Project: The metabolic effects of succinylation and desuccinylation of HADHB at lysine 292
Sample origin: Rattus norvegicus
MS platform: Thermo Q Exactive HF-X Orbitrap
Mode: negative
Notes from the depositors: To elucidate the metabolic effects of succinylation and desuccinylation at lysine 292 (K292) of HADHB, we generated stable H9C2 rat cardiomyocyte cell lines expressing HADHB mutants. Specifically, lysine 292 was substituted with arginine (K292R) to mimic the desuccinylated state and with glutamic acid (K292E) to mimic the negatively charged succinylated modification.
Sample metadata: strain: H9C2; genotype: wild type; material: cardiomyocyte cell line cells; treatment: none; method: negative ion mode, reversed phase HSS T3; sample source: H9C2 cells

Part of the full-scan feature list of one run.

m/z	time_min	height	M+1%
357.0484	0.99	1.7e7	-
418.1101	0.99	1.3e7	14
102.0551	0.99	7.0e6	-
270.8451	1.00	1.6e7	-
195.0515	1.00	9.5e6	-
334.8412	1.00	7.5e6	-
92.9269	1.01	2.4e8	-
94.9241	1.01	1.5e8	-
154.9274	1.01	1.1e8	-
132.9454	1.01	7.5e7	-
156.9245	1.01	3.7e7	-
134.9423	1.01	2.8e7	-
212.8856	1.01	2.6e7	-
272.8418	1.01	1.7e7	-
214.8834	1.01	1.7e7	-
197.8074	1.01	1.6e7	-
274.8870	1.01	1.6e7	-
195.8101	1.01	1.2e7	-
332.8442	1.01	9.9e6	-
108.9010	1.01	9.0e6	-
328.8035	1.01	8.6e6	-
256.0592	1.01	7.9e6	-
330.8001	1.03	1.1e7	-
199.8043	1.04	7.5e6	-
78.9580	1.11	2.1e8	-
133.0129	1.11	4.0e7	5
96.9686	1.12	1.4e9	0
216.9277	1.12	4.6e7	-
336.8869	1.12	2.0e7	-
314.9047	1.12	1.5e7	-
456.8440	1.12	1.2e7	-
394.8434	1.12	8.7e6	-
249.0396	1.12	8.3e6	-
434.8635	1.12	8.1e6	-
134.8935	1.12	7.5e6	-
194.9451	1.14	8.5e7	-
302.5327	1.14	4.1e7	19
176.9349	1.14	2.5e7	-
126.9973	1.14	7.0e6	-
306.0760	1.15	3.8e8	12
96.9589	1.15	3.6e8	-
195.0442	1.15	3.6e8	8
426.0213	1.15	1.4e8	12
191.0185	1.15	1.0e8	7
87.0078	1.15	9.5e7	4
112.9363	1.15	6.9e7	-
199.0365	1.15	5.9e7	-
611.1449	1.15	5.7e7	28
346.0536	1.15	5.1e7	13
151.0617	1.15	5.1e7	-
606.0759	1.15	5.0e7	21
148.0428	1.15	4.1e7	6
402.9939	1.15	3.5e7	10
540.0513	1.15	3.3e7	14
305.0681	1.15	2.8e7	25
662.1023	1.15	2.3e7	-
404.0496	1.15	2.3e7	-
125.0001	1.15	2.3e7	-
187.0004	1.15	2.2e7	-
565.0457	1.15	2.0e7	-
278.0435	1.15	1.7e7	-
760.0797	1.15	1.5e7	-
98.9550	1.15	1.4e7	-
272.0886	1.15	1.3e7	-
116.9276	1.15	1.3e7	-
111.0187	1.15	1.2e7	-
442.0161	1.15	1.1e7	-
112.0391	1.15	1.1e7	-
114.0265	1.15	1.1e7	-
184.9852	1.15	8.3e6	-
323.0269	1.15	7.9e6	-
338.9873	1.15	7.2e6	-
89.0234	1.16	1.5e9	0
128.0340	1.16	1.2e9	6
180.0659	1.16	2.1e8	9
90.0265	1.16	5.1e7	-
226.0118	1.16	4.3e7	-
151.0248	1.16	3.5e7	-
164.0113	1.16	1.9e7	-
216.0432	1.16	1.7e7	-
194.0381	1.16	1.6e7	-
145.0131	1.16	1.5e7	-
167.0204	1.16	8.1e6	-
166.0080	1.16	6.7e6	-
116.0704	1.17	2.6e7	-
266.0224	1.17	2.4e7	9
328.0585	1.17	1.1e7	-
168.0460	1.19	1.8e8	9
204.0224	1.19	1.5e7	-
185.9929	1.19	9.1e6	-
247.9942	1.20	8.1e6	-
137.1302	1.21	2.5e8	7
130.0862	1.22	8.4e8	7
228.0635	1.22	8.1e6	-
274.8880	1.24	7.1e6	-
78.9580	1.29	6.7e7	-
180.0659	1.31	6.5e7	9
88.0394	1.31	2.4e7	4
114.0550	1.31	1.7e7	-
246.0165	1.32	6.7e6	-
